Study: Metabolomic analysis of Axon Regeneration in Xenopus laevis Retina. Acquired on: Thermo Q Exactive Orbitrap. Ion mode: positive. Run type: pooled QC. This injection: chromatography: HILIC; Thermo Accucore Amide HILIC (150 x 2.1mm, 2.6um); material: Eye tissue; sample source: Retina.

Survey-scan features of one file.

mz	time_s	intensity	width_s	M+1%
447.3575	57	2.5e5	15	-
84.0643	57	2.4e5	14	-
665.4659	57	2.3e5	6	-
293.0454	57	2.3e5	7	-
619.2826	57	2.3e5	7	-
209.0741	57	2.2e5	3	-
242.2476	57	2.2e5	6	-
635.4124	57	2.1e5	6	-
752.5145	57	2.1e5	6	-
531.3132	57	2.1e5	7	-
267.1490	57	2.0e5	8	-
449.3732	57	2.0e5	10	-
774.4959	57	1.9e5	7	-
722.5041	57	1.8e5	6	-
472.3391	57	1.8e5	14	-
545.4015	57	1.8e5	10	-
339.1293	57	1.8e5	6	-
584.4725	57	1.8e5	14	-
562.4002	57	1.7e5	8	-
386.2953	57	1.7e5	8	-
559.1852	57	1.7e5	8	-
90.0918	57	1.7e5	10	-
417.2529	57	1.5e5	9	-
219.0948	61	1.4e6	4	-
173.1072	61	8.8e5	4	-
411.1615	61	8.8e5	3	25
325.1540	61	6.8e5	4	-
164.0399	61	6.1e5	4	-
221.0740	61	5.2e5	4	-
139.1229	61	4.2e5	4	-
256.2631	61	3.9e5	3	-
285.2897	61	3.7e5	4	-
141.1385	61	3.5e5	4	-
180.0588	61	3.5e5	3	-
206.0786	61	3.1e5	4	-
281.0999	61	3.0e5	4	-
206.0763	61	2.9e5	4	-
277.0824	61	2.8e5	4	-
209.0741	61	2.6e5	5	-
173.0783	61	2.6e5	8	-
207.0858	61	2.5e5	4	-
469.3924	61	2.4e5	3	-
240.1802	61	2.3e5	4	-
447.2458	61	2.3e5	4	-
231.1270	61	2.3e5	4	-
481.1492	61	2.0e5	4	-
367.1040	61	2.0e5	4	-
543.4290	61	2.0e5	12	-
466.4097	61	1.9e5	5	-
621.3966	61	1.6e5	7	-
679.4381	61	1.5e5	5	-
593.3654	61	1.4e5	4	-
329.0685	61	1.4e5	3	-
97.0401	61	1.4e5	5	-
420.3309	61	1.3e5	4	-
663.4644	61	1.3e5	5	-
635.4547	61	1.3e5	6	-
340.1109	61	1.3e5	4	-
82.0531	61	1.2e5	7	-
766.5300	61	1.2e5	4	-
660.3555	61	1.1e5	5	-
570.4567	62	8.2e5	4	-
484.3836	62	6.6e5	4	28
489.3390	62	5.7e5	4	-
547.3809	62	5.7e5	4	22
614.4829	62	5.1e5	4	36
528.4099	62	4.9e5	4	19
586.4517	62	4.5e5	4	-
664.4617	62	4.4e5	4	-
533.3654	62	4.3e5	4	26
547.2792	62	3.9e5	4	42
561.3966	62	3.7e5	12	-
572.4361	62	3.4e5	4	-
605.4223	62	3.3e5	4	-
644.4935	62	3.2e5	4	-
527.4342	62	3.2e5	4	-
619.4383	62	3.2e5	4	-
658.5092	62	2.9e5	4	31
577.3914	62	2.8e5	4	-
591.4069	62	2.6e5	4	32
496.4201	62	2.4e5	3	-
616.4623	62	2.4e5	4	-
630.4779	62	2.2e5	4	32
742.4491	62	1.9e5	4	43
678.4778	62	1.8e5	4	38
649.4489	62	1.7e5	4	-
474.2911	62	1.6e5	5	-
688.5196	62	1.6e5	5	-
713.4435	62	1.5e5	4	-
635.4332	62	1.5e5	4	-
786.4751	62	1.4e5	5	-
674.5042	62	1.4e5	4	-
460.2534	62	1.3e5	4	-
554.4619	62	1.3e5	7	-
558.4452	62	1.2e5	4	-
670.4210	62	1.2e5	6	-
540.4252	62	1.2e5	5	-
869.5310	62	1.2e5	7	-
601.4712	62	1.1e5	4	-
709.4918	62	1.1e5	5	-
